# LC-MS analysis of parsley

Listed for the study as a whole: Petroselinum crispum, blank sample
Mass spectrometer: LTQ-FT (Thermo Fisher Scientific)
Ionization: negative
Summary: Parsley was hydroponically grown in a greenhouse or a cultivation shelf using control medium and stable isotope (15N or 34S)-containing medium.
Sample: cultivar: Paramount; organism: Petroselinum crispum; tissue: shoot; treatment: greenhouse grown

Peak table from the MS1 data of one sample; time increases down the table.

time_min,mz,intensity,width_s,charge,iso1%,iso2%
41.48,631.261,6.6e4,15,1,27,7
41.48,613.214,3.8e4,15,1,25,-
41.48,504.152,2.7e4,23,1,23,-
41.51,497.224,3.0e4,17,1,22,-
41.51,733.220,2.7e4,15,1,40,-
41.51,623.198,2.6e4,23,1,37,-
41.51,713.360,2.2e4,52,1,36,-
41.51,277.130,1.8e4,23,-,-,-
41.55,823.193,8.3e4,17,1,33,13
41.55,873.303,5.0e4,31,1,48,-
41.55,715.245,4.9e4,15,1,38,-
41.55,757.256,4.5e4,21,1,40,12
41.55,679.282,2.3e4,21,-,-,-
41.58,750.189,2.6e4,17,1,42,-
41.58,959.339,2.3e4,14,1,54,-
41.58,695.219,1.7e4,19,1,34,-
41.58,843.257,1.7e4,19,-,-,-
41.61,643.224,6.7e4,14,1,34,-
41.61,829.278,2.1e4,21,1,57,-
41.61,650.012,1.9e4,28,-,-,-
41.64,338.089,9.0e4,24,1,16,-
41.64,841.204,6.2e4,12,1,33,9
41.64,487.146,4.2e4,20,1,27,-
41.64,417.177,2.7e4,20,-,-,-
41.64,737.287,2.5e4,14,1,40,29
41.64,791.262,2.3e4,14,1,30,-
41.64,581.591,2.2e4,18,-,-,-
41.64,785.251,2.1e4,16,1,28,-
41.64,481.193,2.0e4,19,-,-,-
41.64,737.193,1.8e4,14,1,38,-
41.64,657.240,1.8e4,12,-,-,-
41.68,561.219,5.0e4,12,1,29,-
41.68,373.187,3.3e4,18,1,18,-
41.68,963.407,2.6e4,16,1,52,20
41.68,631.188,2.5e4,37,-,-,-
41.68,480.443,1.7e4,57,-,-,-
41.72,833.344,9.3e4,12,1,45,7
41.72,741.261,7.2e4,12,1,37,-
41.72,754.256,3.3e4,12,1,33,-
41.72,807.329,3.1e4,14,1,35,17
41.72,683.313,3.0e4,16,1,33,-
41.72,847.324,2.7e4,14,1,41,-
41.72,925.393,2.3e4,14,1,41,-
41.72,387.166,2.1e4,22,-,-,-
41.72,903.314,1.9e4,14,1,46,-
41.75,325.093,6.3e4,14,1,17,-
41.75,629.209,3.8e4,16,1,37,-
41.75,877.335,2.9e4,12,1,43,-
41.75,1033.433,2.5e4,14,1,44,-
41.75,763.340,2.2e4,18,1,41,-
41.75,761.266,2.2e4,18,-,-,-
41.75,831.329,2.0e4,10,1,37,-
41.75,751.339,1.9e4,10,1,36,-
41.78,927.315,3.2e4,16,1,39,12
41.78,335.171,2.7e4,14,-,-,-
41.78,539.235,2.5e4,14,1,26,-
41.78,587.235,2.0e4,16,-,-,-
41.78,789.320,2.0e4,14,1,33,-
41.78,811.230,1.9e4,14,1,42,-
41.78,800.297,1.9e4,14,1,59,-
41.78,526.206,1.8e4,18,-,-,-
41.81,879.386,5.9e4,14,1,43,27
41.81,923.377,5.2e4,14,1,45,-
41.81,607.261,2.8e4,16,1,39,-
41.81,723.308,2.7e4,12,1,29,-
41.81,753.261,2.1e4,16,-,-,-
41.85,787.303,7.3e4,12,1,39,-
41.85,475.173,2.3e4,14,1,24,-
41.85,893.366,2.2e4,16,1,53,-
41.85,797.381,2.0e4,12,1,46,-
41.88,413.185,9.2e4,16,1,16,-
41.88,973.355,8.3e4,12,1,42,12
41.88,875.394,4.2e4,12,1,38,18
41.88,855.351,3.1e4,14,1,33,-
41.88,497.180,2.0e4,14,-,-,-
41.91,769.350,8.9e4,12,1,35,-
41.91,799.303,8.2e4,14,1,37,-
41.91,511.146,5.5e4,18,1,24,-
41.91,979.366,4.3e4,12,-,-,-
41.91,375.166,2.8e4,30,-,-,-
41.91,263.093,2.4e4,18,-,-,-
41.91,524.199,2.1e4,14,1,24,-
41.95,307.140,7.4e4,16,1,11,-
41.95,853.371,3.8e4,30,1,39,-
41.95,951.334,2.2e4,12,1,40,-
41.98,639.251,3.3e4,14,1,32,-
41.98,525.219,2.7e4,21,-,-,-
41.98,879.370,2.5e4,8,-,-,-
41.98,1035.448,2.3e4,15,1,53,-
41.98,857.309,2.3e4,18,1,37,-
41.98,423.130,2.3e4,23,1,22,-
41.98,777.282,2.2e4,14,1,42,-
41.98,923.414,1.8e4,12,1,40,-
41.98,697.162,1.7e4,17,-,-,-
42.02,337.093,9.1e4,21,1,16,-
42.02,579.194,4.4e4,15,1,27,-
42.02,653.303,3.8e4,14,1,29,-
42.02,463.125,2.8e4,17,1,26,-
42.02,594.213,1.8e4,19,-,-,-
42.02,771.199,1.7e4,12,-,-,-
